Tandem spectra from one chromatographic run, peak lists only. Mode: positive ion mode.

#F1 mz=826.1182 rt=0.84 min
Peak m/z | Height
--- | ---
146.0594 | 16
188.0704 | 322
189.0744 | 30
205.0975 | 71
540.0057 | 21
622.0282 | 999
623.0316 | 118
624.0341 | 21

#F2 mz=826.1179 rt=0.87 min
Peak m/z | Height
--- | ---
146.0596 | 30
188.0703 | 329
189.0744 | 37
205.0977 | 98
206.1000 | 12
540.0063 | 25
622.0286 | 999
623.0315 | 149
624.0390 | 18

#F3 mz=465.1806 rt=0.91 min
Peak m/z | Height
--- | ---
113.0332 | 30
127.0853 | 35
130.0638 | 68
132.0811 | 46
132.0997 | 75
144.0873 | 42
146.0602 | 265
147.0627 | 35
157.0663 | 31
159.0877 | 44
169.1372 | 30
188.0700 | 999
188.1586 | 30
189.0744 | 115
198.1104 | 47
205.1013 | 61
222.0963 | 31
244.1165 | 56
261.0525 | 46
261.1480 | 171
305.1018 | 33
327.1333 | 32

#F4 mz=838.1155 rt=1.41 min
Peak m/z | Height
--- | ---
102.0568 | 19
132.9909 | 20
144.0816 | 160
145.0815 | 15
217.0980 | 226
250.0364 | 15
411.1573 | 18
436.9779 | 19
471.9229 | 25
597.2590 | 17
608.5334 | 15
622.0298 | 999
622.1189 | 15
623.0234 | 76
623.0934 | 27
624.0291 | 50
624.1221 | 23
643.9926 | 26
671.2587 | 16
709.5106 | 24
767.2644 | 19
775.1432 | 20

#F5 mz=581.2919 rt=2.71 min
Peak m/z | Height
--- | ---
80.0507 | 23
102.0913 | 120
118.0664 | 99
123.1160 | 37
145.0469 | 22
169.1316 | 36
184.1693 | 35
200.1465 | 33
203.0879 | 23
252.0891 | 31
270.0782 | 26
302.2013 | 24
318.1792 | 29
346.1892 | 21
374.0667 | 20
441.3295 | 56
442.3407 | 20
501.3363 | 999
502.3358 | 352
503.3361 | 90
504.3484 | 23
581.2905 | 373

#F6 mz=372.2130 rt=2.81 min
Peak m/z | Height
--- | ---
96.0827 | 35
98.0970 | 360
110.0718 | 104
110.1214 | 29
112.1119 | 999
113.1139 | 48
126.0933 | 47
129.1055 | 34
140.0703 | 30
142.0493 | 35
149.0086 | 30
156.0777 | 122
158.0825 | 30
160.0621 | 71
183.1869 | 38
211.1805 | 445
255.1341 | 37
273.1417 | 170
324.1758 | 36
324.2319 | 163
354.1985 | 38
370.2390 | 129

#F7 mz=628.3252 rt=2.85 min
Peak m/z | Height
--- | ---
127.0831 | 100
155.0796 | 137
156.0816 | 80
159.0760 | 85
169.0989 | 84
186.1230 | 446
214.1212 | 79
243.1294 | 182
256.1283 | 123
264.1348 | 68
284.1255 | 941
302.1385 | 95
303.1314 | 81
397.1992 | 72
398.2038 | 104
415.2181 | 999
416.2232 | 277
417.2226 | 66
449.1035 | 120
471.2904 | 71
473.2268 | 76
625.0308 | 67

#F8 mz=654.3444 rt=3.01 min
Peak m/z | Height
--- | ---
116.0723 | 81
155.0806 | 69
159.0838 | 62
187.0691 | 56
197.1287 | 100
212.1400 | 314
213.1234 | 60
240.1318 | 54
241.1389 | 124
243.1380 | 55
256.1326 | 115
261.1529 | 50
284.1247 | 526
300.1515 | 58
302.1367 | 106
318.1635 | 66
338.1077 | 70
369.2092 | 70
397.2062 | 111
415.2169 | 999
416.2204 | 159
417.2221 | 79

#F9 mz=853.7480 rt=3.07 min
Peak m/z | Height
--- | ---
85.0301 | 172
129.0632 | 92
145.0470 | 351
146.0506 | 99
163.0577 | 168
165.0769 | 209
183.0865 | 728
184.0900 | 168
325.1125 | 110
353.0947 | 88
354.0990 | 97
390.0461 | 401
391.0485 | 155
408.0526 | 999
409.0569 | 259
552.0951 | 846
553.0991 | 328
570.1099 | 121
714.1447 | 741
715.1514 | 216
716.1511 | 97
851.9039 | 108

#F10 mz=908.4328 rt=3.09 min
Peak m/z | Height
--- | ---
228.1311 | 196
229.1221 | 176
233.1272 | 121
246.1461 | 358
261.1217 | 118
278.0865 | 66
286.1046 | 112
353.0920 | 72
357.1707 | 64
385.1768 | 120
386.1841 | 61
389.1824 | 274
390.0397 | 193
390.1862 | 86
408.0501 | 92
489.2324 | 130
506.2616 | 999
507.2630 | 264
552.1010 | 95
714.1536 | 77
773.3376 | 78
908.4319 | 295

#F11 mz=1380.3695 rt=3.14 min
Peak m/z | Height
--- | ---
390.0427 | 96
408.0545 | 999
409.0569 | 216
552.0952 | 271
553.1035 | 76
554.0991 | 50
570.1055 | 138
714.1501 | 254
715.1484 | 95
732.1581 | 98
733.1655 | 57
876.2018 | 410
877.2034 | 166
878.1936 | 55
1038.2548 | 458
1039.2531 | 248
1040.2627 | 80
1200.3022 | 181
1201.3102 | 129
1220.3265 | 49
1362.3632 | 61
1380.3717 | 399

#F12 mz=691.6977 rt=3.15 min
Peak m/z | Height
--- | ---
127.0389 | 184
145.0486 | 131
147.0636 | 72
162.0753 | 68
165.0727 | 56
182.0336 | 62
183.0886 | 165
263.0608 | 146
344.0877 | 82
348.0829 | 193
349.0856 | 70
353.0945 | 59
374.0623 | 180
390.0414 | 505
391.0461 | 124
408.0544 | 999
409.0535 | 229
435.1270 | 67
534.0787 | 68
552.0974 | 543
553.0975 | 170
554.1006 | 67

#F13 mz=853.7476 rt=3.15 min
Peak m/z | Height
--- | ---
85.0291 | 102
127.0381 | 137
129.0538 | 91
145.0485 | 537
163.0612 | 201
165.0757 | 148
183.0858 | 562
184.0933 | 116
325.1085 | 81
390.0431 | 320
408.0543 | 833
409.0528 | 196
410.0505 | 93
552.0988 | 999
553.0958 | 504
681.1245 | 89
696.1404 | 89
714.1507 | 828
715.1464 | 392
716.1577 | 88
850.5472 | 96
851.5422 | 118

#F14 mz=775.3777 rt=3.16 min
Peak m/z | Height
--- | ---
129.0509 | 107
145.0502 | 190
147.0660 | 126
163.0589 | 94
165.0748 | 213
169.0963 | 97
183.0852 | 351
186.1252 | 379
214.1198 | 348
348.0938 | 127
374.0639 | 166
390.0444 | 264
391.0430 | 150
408.0525 | 999
409.0573 | 220
410.0535 | 86
420.2123 | 92
552.0930 | 662
553.0994 | 281
714.1512 | 385
715.1526 | 202
716.1511 | 139

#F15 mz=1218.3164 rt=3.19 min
Peak m/z | Height
--- | ---
348.0860 | 31
390.0442 | 74
408.0531 | 999
409.0566 | 234
410.0568 | 45
552.0945 | 238
553.0986 | 71
570.1078 | 95
714.1482 | 204
715.1506 | 107
732.1585 | 69
876.2000 | 317
877.2026 | 144
878.2065 | 32
1038.2524 | 215
1039.2551 | 89
1040.2607 | 39
1056.2646 | 64
1057.2627 | 45
1058.2775 | 44
1200.3025 | 51
1218.3175 | 371

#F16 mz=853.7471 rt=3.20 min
Peak m/z | Height
--- | ---
111.0428 | 185
127.0405 | 198
129.0534 | 129
145.0501 | 393
147.0637 | 131
163.0603 | 234
165.0775 | 260
183.0860 | 814
277.0556 | 103
325.1132 | 295
390.0426 | 661
391.0461 | 165
408.0560 | 297
409.0540 | 104
534.0838 | 231
552.0957 | 691
553.0966 | 229
554.1028 | 77
696.1279 | 85
714.1506 | 999
715.1516 | 308
716.1478 | 128

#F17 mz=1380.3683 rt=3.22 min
Peak m/z | Height
--- | ---
390.0400 | 119
408.0537 | 624
409.0559 | 204
552.0952 | 377
553.1033 | 67
570.1046 | 85
714.1502 | 710
715.1516 | 260
716.1536 | 89
840.1793 | 71
876.2000 | 999
877.2062 | 415
878.2054 | 156
1038.2544 | 470
1039.2566 | 298
1040.2571 | 132
1200.3102 | 196
1201.3104 | 71
1218.3169 | 108
1219.3188 | 80
1362.3605 | 114
1380.3676 | 402

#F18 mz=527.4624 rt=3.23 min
Peak m/z | Height
--- | ---
129.0534 | 82
165.0764 | 63
182.0328 | 98
191.0388 | 147
192.0468 | 193
200.0432 | 59
201.0511 | 200
242.0556 | 87
263.0610 | 76
272.0660 | 297
273.0728 | 149
348.0855 | 987
349.0885 | 180
353.0927 | 69
354.0986 | 75
374.0646 | 559
375.0679 | 133
390.0427 | 786
391.0460 | 190
408.0522 | 999
409.0548 | 184
423.0844 | 75

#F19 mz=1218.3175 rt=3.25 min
Peak m/z | Height
--- | ---
348.0846 | 64
374.0639 | 51
390.0434 | 124
408.0538 | 999
409.0564 | 231
410.0565 | 56
552.0955 | 602
553.1011 | 131
570.1082 | 66
714.1482 | 534
715.1501 | 177
732.1591 | 82
840.1778 | 110
876.2013 | 905
877.2033 | 380
878.2043 | 126
1038.2537 | 370
1039.2561 | 149
1040.2595 | 61
1056.2688 | 54
1200.3068 | 67
1218.3184 | 519

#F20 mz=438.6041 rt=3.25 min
Peak m/z | Height
--- | ---
119.0499 | 140
181.0971 | 157
192.0966 | 122
201.0551 | 164
211.1076 | 238
255.1096 | 106
259.1504 | 118
302.0820 | 109
323.0917 | 170
339.1736 | 110
348.0864 | 999
349.0892 | 182
374.0681 | 694
375.0655 | 139
390.0432 | 444
391.0523 | 195
392.0786 | 168
405.2341 | 102
408.0526 | 493
409.0593 | 140
422.1669 | 161
423.2487 | 301

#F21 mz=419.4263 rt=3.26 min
Peak m/z | Height
--- | ---
158.9947 | 150
166.0867 | 127
177.0091 | 88
192.0459 | 210
194.0818 | 93
201.0507 | 174
203.0271 | 88
205.0983 | 232
207.0217 | 88
208.0627 | 95
239.0480 | 93
243.0172 | 100
273.0706 | 122
296.1329 | 176
348.0873 | 999
349.0915 | 213
366.0874 | 97
374.0669 | 819
375.0699 | 189
390.0450 | 441
391.0462 | 168
408.0533 | 400

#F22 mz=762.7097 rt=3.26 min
Peak m/z | Height
--- | ---
85.0265 | 132
145.0489 | 299
163.0588 | 133
268.0447 | 173
305.1803 | 89
325.1161 | 117
348.0875 | 192
373.1531 | 97
374.0623 | 142
390.0397 | 999
391.0464 | 340
398.1888 | 101
408.0504 | 227
409.0533 | 107
534.0857 | 148
536.1220 | 160
552.0904 | 328
553.0959 | 156
714.1503 | 482
715.1479 | 232
716.1510 | 115
752.1812 | 89

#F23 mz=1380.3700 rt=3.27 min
Peak m/z | Height
--- | ---
390.0440 | 233
391.0442 | 43
408.0534 | 102
534.0847 | 169
535.0886 | 64
552.0952 | 245
553.1011 | 62
714.1491 | 999
715.1516 | 353
716.1518 | 110
858.1943 | 28
876.2014 | 630
877.2035 | 245
878.2051 | 81
1038.2542 | 275
1039.2551 | 130
1040.2594 | 61
1200.3040 | 147
1201.3102 | 85
1202.3140 | 30
1362.3590 | 40
1380.3690 | 431

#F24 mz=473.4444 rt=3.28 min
Peak m/z | Height
--- | ---
97.0284 | 72
161.0258 | 129
170.0380 | 71
170.9963 | 59
182.0334 | 111
182.9945 | 65
191.0366 | 209
192.0460 | 277
201.0504 | 161
219.0173 | 90
242.0562 | 99
272.0681 | 225
273.0693 | 87
282.0797 | 65
348.0863 | 443
349.0961 | 139
374.0677 | 354
375.0693 | 107
390.0432 | 999
391.0466 | 295
408.0567 | 264
409.0587 | 64

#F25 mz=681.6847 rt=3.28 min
Peak m/z | Height
--- | ---
85.0297 | 83
97.0294 | 66
127.0393 | 139
145.0500 | 213
163.0588 | 76
268.0467 | 87
272.0623 | 67
273.0728 | 64
348.0859 | 118
374.0661 | 362
375.0684 | 128
390.0432 | 999
391.0484 | 337
392.0348 | 63
408.0535 | 529
409.0574 | 155
474.0655 | 135
534.0875 | 148
552.0964 | 935
553.0994 | 184
622.0322 | 659
623.0342 | 91

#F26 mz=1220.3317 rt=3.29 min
Peak m/z | Height
--- | ---
390.0423 | 166
408.0535 | 835
409.0557 | 189
552.0925 | 787
553.0928 | 127
554.0960 | 123
714.1538 | 833
715.1461 | 245
716.1473 | 143
876.1950 | 999
877.2053 | 701
878.2391 | 124
896.2324 | 161
1038.2616 | 326
1039.2471 | 162
1040.2753 | 130
1056.2611 | 287
1057.2681 | 271
1058.2745 | 240
1059.2986 | 150
1218.3116 | 150
1220.3326 | 441

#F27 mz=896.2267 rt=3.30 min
Peak m/z | Height
--- | ---
129.0542 | 16
175.0621 | 21
348.0869 | 102
349.0884 | 17
374.0677 | 38
390.0443 | 110
391.0472 | 24
408.0534 | 999
409.0566 | 218
410.0558 | 65
552.0964 | 188
553.0997 | 52
554.0924 | 21
570.1055 | 30
714.1492 | 46
715.1458 | 16
732.1552 | 29
734.1748 | 300
735.1763 | 114
736.1710 | 35
894.2124 | 27
896.2265 | 423

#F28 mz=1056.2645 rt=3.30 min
Peak m/z | Height
--- | ---
348.0872 | 80
374.0648 | 55
390.0423 | 143
408.0543 | 999
409.0563 | 209
410.0548 | 67
552.0947 | 430
553.0975 | 127
570.1067 | 63
714.1483 | 417
715.1519 | 163
716.1464 | 37
732.1614 | 65
840.1788 | 73
876.2000 | 632
877.2029 | 225
878.2015 | 84
894.2110 | 69
896.2241 | 43
1038.2491 | 114
1039.2488 | 44
1056.2648 | 650

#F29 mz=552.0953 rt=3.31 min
Peak m/z | Height
--- | ---
110.0691 | 90
116.0695 | 75
130.0870 | 91
137.0601 | 64
156.0779 | 93
201.1290 | 74
213.1203 | 112
243.0007 | 65
276.9963 | 86
348.0851 | 660
349.0973 | 81
364.0642 | 70
374.0667 | 456
375.0678 | 112
390.0425 | 999
391.0472 | 371
392.0423 | 165
408.0537 | 447
409.0605 | 122
545.1367 | 89
549.2986 | 67
552.0945 | 413

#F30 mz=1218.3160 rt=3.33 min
Peak m/z | Height
--- | ---
390.0424 | 215
391.0466 | 59
408.0545 | 106
534.0850 | 180
535.0886 | 39
552.0964 | 202
553.1009 | 60
696.1337 | 47
714.1479 | 999
715.1503 | 344
716.1509 | 77
717.1499 | 20
876.2009 | 440
877.2039 | 212
878.2012 | 51
1038.2535 | 155
1039.2531 | 67
1040.2592 | 37
1058.2748 | 20
1200.3109 | 45
1201.3014 | 26
1218.3148 | 343

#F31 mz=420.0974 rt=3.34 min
Peak m/z | Height
--- | ---
130.0854 | 121
132.0837 | 122
134.0668 | 117
146.0974 | 207
182.0320 | 177
183.0402 | 179
191.0241 | 132
192.0491 | 221
194.0831 | 138
201.0130 | 166
201.0576 | 239
221.0309 | 165
223.1444 | 120
239.0430 | 234
259.1761 | 112
279.0402 | 173
348.0880 | 500
350.0873 | 119
374.0664 | 697
390.0421 | 999
391.0428 | 293
408.0556 | 203

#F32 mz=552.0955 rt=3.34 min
Peak m/z | Height
--- | ---
125.0612 | 128
136.0761 | 115
156.0756 | 184
196.9952 | 146
208.1091 | 90
213.1198 | 190
263.1154 | 150
287.1405 | 136
309.1466 | 91
343.1366 | 119
348.0823 | 336
374.0691 | 425
375.0730 | 93
389.9944 | 103
390.0440 | 999
391.0594 | 152
393.2164 | 132
406.2545 | 118
408.0508 | 412
418.1697 | 107
449.2916 | 90
552.0880 | 285

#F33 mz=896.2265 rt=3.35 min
Peak m/z | Height
--- | ---
348.0877 | 125
349.0887 | 33
374.0648 | 82
375.0678 | 17
390.0433 | 251
391.0474 | 53
408.0528 | 999
409.0570 | 179
410.0550 | 63
534.0849 | 16
552.0959 | 366
553.0986 | 122
554.1006 | 38
570.1074 | 27
714.1479 | 144
715.1536 | 52
716.1519 | 16
734.1749 | 290
735.1769 | 108
736.1750 | 32
894.2152 | 41
896.2251 | 639

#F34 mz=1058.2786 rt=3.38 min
Peak m/z | Height
--- | ---
374.0659 | 34
390.0429 | 434
391.0459 | 95
392.0454 | 29
408.0543 | 150
409.0565 | 24
534.0853 | 274
535.0904 | 78
536.0875 | 26
552.0954 | 303
553.0972 | 73
696.1369 | 56
714.1481 | 999
715.1509 | 353
716.1512 | 123
717.1487 | 26
858.1923 | 28
876.2000 | 369
877.2003 | 175
878.2018 | 60
1056.2632 | 74
1058.2795 | 607

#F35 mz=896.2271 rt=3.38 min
Peak m/z | Height
--- | ---
348.0881 | 161
349.0901 | 38
374.0665 | 140
375.0665 | 32
390.0434 | 364
391.0424 | 53
392.0453 | 37
408.0542 | 999
409.0577 | 189
410.0563 | 47
552.0959 | 447
553.0971 | 130
554.0922 | 67
570.1102 | 26
714.1502 | 123
715.1495 | 50
734.1733 | 415
735.1772 | 207
736.1776 | 64
876.2062 | 26
894.2056 | 27
896.2259 | 630

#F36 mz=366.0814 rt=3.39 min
Peak m/z | Height
--- | ---
97.0277 | 71
98.9767 | 129
111.0218 | 129
120.0266 | 86
131.0005 | 70
134.9989 | 94
137.0441 | 223
146.0236 | 90
150.0361 | 137
153.0372 | 119
158.9971 | 95
179.0263 | 151
201.0072 | 68
219.0142 | 80
221.0338 | 223
225.1668 | 100
239.0408 | 171
257.0503 | 119
288.1288 | 82
348.0855 | 999
348.2162 | 73
349.1079 | 68

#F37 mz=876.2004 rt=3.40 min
Peak m/z | Height
--- | ---
291.1824 | 24
347.0843 | 34
348.0906 | 24
374.0716 | 43
390.0483 | 158
391.0493 | 34
392.0765 | 161
408.0565 | 50
536.1182 | 999
537.1207 | 131
538.1229 | 31
552.0845 | 24
554.1320 | 55
669.1884 | 28
680.1618 | 79
698.1749 | 521
699.1750 | 169
714.1397 | 53
716.1720 | 63
860.2241 | 169
861.2340 | 48
876.2033 | 56

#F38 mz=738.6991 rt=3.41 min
Peak m/z | Height
--- | ---
147.1135 | 191
305.1799 | 291
348.0844 | 580
349.0905 | 398
374.0634 | 214
389.6974 | 324
390.0430 | 221
391.0486 | 220
408.0535 | 679
409.0573 | 999
410.0572 | 523
411.0513 | 186
420.2095 | 611
425.2292 | 262
439.2292 | 428
519.2809 | 382
551.2559 | 343
553.1016 | 238
664.3433 | 242
666.3366 | 358
735.1776 | 234
736.1760 | 371

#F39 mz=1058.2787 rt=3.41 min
Peak m/z | Height
--- | ---
390.0431 | 416
391.0456 | 84
392.0337 | 43
408.0540 | 166
534.0834 | 141
535.0890 | 45
552.0978 | 273
553.0963 | 109
554.0946 | 42
696.1395 | 74
714.1476 | 999
715.1506 | 298
716.1570 | 98
734.1660 | 112
876.1984 | 266
877.2056 | 162
878.2114 | 66
896.2238 | 92
897.2264 | 52
1039.2521 | 50
1056.2518 | 89
1058.2776 | 450

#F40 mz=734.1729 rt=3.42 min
Peak m/z | Height
--- | ---
348.0868 | 320
349.0890 | 74
350.0977 | 11
374.0655 | 125
375.0697 | 29
390.0437 | 122
391.0464 | 19
392.0389 | 11
408.0536 | 999
409.0565 | 200
410.0539 | 68
411.0512 | 11
552.0961 | 89
553.0945 | 22
554.0983 | 11
622.0206 | 11
734.1729 | 246

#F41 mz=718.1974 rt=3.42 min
Peak m/z | Height
--- | ---
156.0735 | 36
169.1368 | 35
202.0707 | 37
204.0851 | 38
213.1298 | 35
348.0876 | 87
374.0645 | 671
375.0651 | 246
390.0415 | 145
391.0440 | 53
392.0772 | 497
393.0804 | 50
434.0904 | 40
458.0836 | 51
518.1071 | 519
519.1112 | 155
536.1172 | 370
537.1243 | 73
554.2482 | 33
556.1445 | 298
557.1489 | 57
718.1944 | 999

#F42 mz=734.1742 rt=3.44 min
Peak m/z | Height
--- | ---
136.0767 | 12
167.0206 | 13
250.1006 | 16
263.0615 | 10
348.0863 | 343
349.0919 | 61
353.0951 | 10
374.0640 | 132
375.0684 | 30
390.0410 | 158
391.0470 | 22
408.0527 | 999
409.0556 | 215
410.0517 | 41
534.2599 | 11
552.0953 | 120
553.1019 | 22
554.0955 | 15
622.0261 | 22
714.1447 | 14
732.1448 | 32
734.1716 | 203

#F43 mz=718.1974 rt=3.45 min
Peak m/z | Height
--- | ---
202.0718 | 86
203.0994 | 67
216.1199 | 113
220.0832 | 141
331.1495 | 73
348.0864 | 63
374.0654 | 462
375.0676 | 65
390.0392 | 242
392.0380 | 62
392.0763 | 516
393.0829 | 105
423.1016 | 56
536.1170 | 641
537.1251 | 226
538.1379 | 97
552.0893 | 128
556.1459 | 999
557.1441 | 284
714.1560 | 62
715.1462 | 60
718.1951 | 842

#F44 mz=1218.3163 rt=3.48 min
Peak m/z | Height
--- | ---
390.0302 | 75
391.0439 | 73
408.0601 | 304
409.0545 | 103
545.1338 | 78
552.0944 | 455
553.0967 | 339
696.1312 | 179
697.1387 | 107
714.1559 | 999
715.1511 | 366
716.1420 | 132
876.2013 | 416
877.2039 | 130
878.2062 | 120
896.2262 | 247
897.2380 | 101
898.2320 | 109
1038.2529 | 146
1057.2732 | 77
1200.3035 | 73
1218.3098 | 350

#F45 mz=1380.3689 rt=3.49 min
Peak m/z | Height
--- | ---
390.0402 | 110
391.0469 | 35
408.0582 | 36
534.0847 | 41
552.0964 | 460
553.1012 | 148
554.1002 | 35
714.1497 | 999
715.1520 | 331
716.1506 | 100
876.2018 | 538
877.2061 | 234
878.2042 | 65
1038.2561 | 254
1039.2582 | 133
1040.2500 | 67
1200.3104 | 128
1201.3126 | 86
1202.3007 | 39
1362.3636 | 36
1363.3601 | 38
1380.3699 | 449

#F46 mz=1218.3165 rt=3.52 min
Peak m/z | Height
--- | ---
390.0447 | 116
408.0523 | 33
534.0881 | 28
552.0950 | 604
553.0984 | 154
554.1008 | 55
696.1370 | 42
714.1489 | 999
715.1524 | 366
716.1495 | 106
717.1588 | 25
858.1882 | 17
876.2005 | 515
877.2066 | 186
878.2034 | 69
1038.2587 | 190
1039.2535 | 111
1040.2579 | 49
1200.3010 | 83
1201.3008 | 42
1202.3071 | 23
1218.3151 | 714

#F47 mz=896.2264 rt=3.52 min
Peak m/z | Height
--- | ---
187.1453 | 108
215.1398 | 114
298.1746 | 75
316.1851 | 72
374.0686 | 82
390.0435 | 828
391.0492 | 306
392.0450 | 62
408.0515 | 310
409.0551 | 86
474.0602 | 54
534.0881 | 384
535.0899 | 160
552.0969 | 502
553.1044 | 92
554.0934 | 78
714.1473 | 462
715.1453 | 175
734.1741 | 999
735.1760 | 453
736.1756 | 101
896.2277 | 438

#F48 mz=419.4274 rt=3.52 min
Peak m/z | Height
--- | ---
161.0265 | 83
166.0865 | 83
191.0386 | 152
192.0456 | 171
193.0972 | 596
200.0435 | 139
202.1049 | 80
205.0997 | 107
219.0190 | 90
233.0907 | 86
249.1601 | 338
250.1652 | 154
293.1485 | 270
294.1572 | 829
295.1579 | 77
348.0862 | 285
349.0913 | 94
374.0650 | 310
390.0436 | 999
391.0443 | 257
392.0434 | 94
408.0534 | 121

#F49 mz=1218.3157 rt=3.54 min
Peak m/z | Height
--- | ---
390.0431 | 141
391.0449 | 51
408.0502 | 37
534.0868 | 66
552.0972 | 664
553.0974 | 174
554.0952 | 49
696.1360 | 59
714.1485 | 999
715.1505 | 323
716.1486 | 115
717.1494 | 31
859.2028 | 26
876.2016 | 517
877.2039 | 178
878.2023 | 77
1038.2544 | 230
1039.2616 | 77
1040.2693 | 30
1200.3101 | 41
1201.3030 | 30
1218.3146 | 489

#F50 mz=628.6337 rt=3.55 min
Peak m/z | Height
--- | ---
126.0523 | 163
138.0583 | 63
204.0891 | 117
268.1053 | 63
279.0407 | 73
282.1117 | 66
301.1187 | 74
308.1227 | 82
321.0519 | 139
325.1023 | 60
367.1367 | 67
374.0579 | 105
390.0410 | 999
391.0392 | 196
391.1161 | 58
392.0341 | 61
408.0576 | 100
409.0515 | 61
423.0827 | 63
441.0901 | 145
552.0897 | 133
567.3380 | 78

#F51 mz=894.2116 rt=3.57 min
Peak m/z | Height
--- | ---
348.0861 | 116
374.0653 | 256
375.0721 | 22
390.0458 | 290
391.0451 | 60
408.0539 | 999
409.0575 | 195
410.0525 | 49
552.0958 | 651
553.0978 | 164
554.0933 | 59
570.1131 | 26
696.1388 | 145
697.1460 | 36
698.1387 | 25
714.1487 | 733
715.1521 | 225
716.1522 | 63
876.2045 | 94
877.2043 | 38
878.2015 | 25
894.2112 | 495

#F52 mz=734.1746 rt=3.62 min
Peak m/z | Height
--- | ---
348.0868 | 156
349.0908 | 31
374.0662 | 131
375.0697 | 28
390.0432 | 999
391.0462 | 225
392.0445 | 59
408.0538 | 328
409.0580 | 77
410.0533 | 22
474.0659 | 19
534.0851 | 182
535.0883 | 54
536.0875 | 18
552.0957 | 161
553.0994 | 47
554.0962 | 15
734.1739 | 342

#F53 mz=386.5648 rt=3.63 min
Peak m/z | Height
--- | ---
129.0978 | 385
131.0000 | 749
134.0959 | 358
153.0064 | 692
153.0491 | 412
177.0077 | 353
183.0938 | 999
184.0968 | 404
193.1273 | 372
195.0242 | 363
221.0294 | 382
234.0681 | 385
238.1774 | 372
239.0460 | 549
257.0530 | 638
287.0680 | 366
297.1558 | 439
320.2047 | 358
328.1957 | 428
330.2204 | 447
344.0455 | 485
350.0724 | 444

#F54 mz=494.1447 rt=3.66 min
Peak m/z | Height
--- | ---
105.0718 | 44
120.0783 | 48
136.0772 | 134
158.0963 | 68
180.0614 | 41
186.0693 | 52
194.1198 | 78
215.1360 | 43
222.0651 | 45
229.1578 | 124
231.1109 | 48
250.1552 | 53
288.2003 | 45
325.6636 | 53
348.0905 | 208
349.0859 | 59
387.1254 | 62
390.0391 | 88
390.0966 | 170
392.0787 | 49
423.6698 | 43
494.1443 | 999

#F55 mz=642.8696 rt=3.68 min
Peak m/z | Height
--- | ---
136.0753 | 431
181.0969 | 237
183.1507 | 329
187.1417 | 271
195.0744 | 475
199.1098 | 245
211.1502 | 260
212.1001 | 445
234.0839 | 237
255.1449 | 497
256.1472 | 184
272.1719 | 411
278.1143 | 366
295.1405 | 999
312.1950 | 458
313.1496 | 297
381.2050 | 273
408.2192 | 386
430.2535 | 205
585.8405 | 287
599.3831 | 256
625.8458 | 172

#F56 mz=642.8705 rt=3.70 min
Peak m/z | Height
--- | ---
136.0747 | 217
175.1198 | 273
181.0994 | 273
183.1520 | 289
195.0749 | 622
199.1085 | 352
211.1453 | 416
212.1003 | 357
255.1460 | 544
272.1720 | 357
278.1122 | 207
294.1818 | 606
295.1395 | 999
296.1218 | 262
312.1898 | 514
313.1508 | 288
322.1756 | 302
348.7224 | 265
390.2150 | 231
475.2487 | 212
599.3892 | 260
602.0297 | 240

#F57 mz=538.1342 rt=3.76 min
Peak m/z | Height
--- | ---
129.1014 | 16
130.0884 | 27
147.1160 | 17
152.1136 | 16
173.1256 | 34
213.1188 | 19
283.1010 | 15
341.2502 | 14
348.0876 | 349
349.0909 | 119
374.0659 | 485
374.1305 | 15
375.0703 | 165
376.0740 | 27
390.0385 | 16
392.0760 | 633
393.0776 | 145
431.1383 | 14
517.3544 | 39
518.3691 | 15
536.3787 | 28
538.1345 | 999

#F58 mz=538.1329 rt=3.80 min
Peak m/z | Height
--- | ---
112.1131 | 130
116.0706 | 143
130.0839 | 126
141.1015 | 145
147.1134 | 166
156.0728 | 91
185.0972 | 135
205.0961 | 104
209.1307 | 95
213.1243 | 483
225.1968 | 193
319.2380 | 85
337.2485 | 238
341.2418 | 84
348.0860 | 311
374.0676 | 694
392.0764 | 538
483.3560 | 358
501.3669 | 300
502.3683 | 141
519.3803 | 130
538.1328 | 999

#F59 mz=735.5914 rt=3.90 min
Peak m/z | Height
--- | ---
101.0721 | 54
110.0729 | 95
128.1050 | 68
130.0656 | 209
142.0621 | 65
158.0901 | 128
159.0928 | 486
160.0948 | 115
167.0230 | 70
173.1287 | 999
185.0526 | 57
186.0887 | 112
199.1423 | 74
201.1211 | 168
230.0740 | 83
240.1351 | 70
258.1639 | 52
286.1563 | 52
358.1423 | 49
413.1399 | 54
438.2428 | 72
622.0322 | 136

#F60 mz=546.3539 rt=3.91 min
Peak m/z | Height
--- | ---
110.0714 | 313
111.0720 | 40
156.0758 | 999
157.0793 | 88
171.0898 | 29
197.1294 | 28
337.2513 | 26
374.0704 | 44
377.1133 | 34
439.2985 | 28
464.3165 | 30
468.3030 | 42
492.3134 | 26
500.3478 | 39
510.3349 | 136
511.3246 | 32
527.2650 | 26
528.3395 | 197
529.3480 | 87
530.3531 | 48
544.3375 | 140
546.3571 | 879

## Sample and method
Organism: Mus musculus
Instrument: impact
Sample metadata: extract: methanol-water (1:1); material: caecum tissue; method: C18 RP-UHPLC, Bruker Maxis Impact, positive ESI; health: healthy
Project: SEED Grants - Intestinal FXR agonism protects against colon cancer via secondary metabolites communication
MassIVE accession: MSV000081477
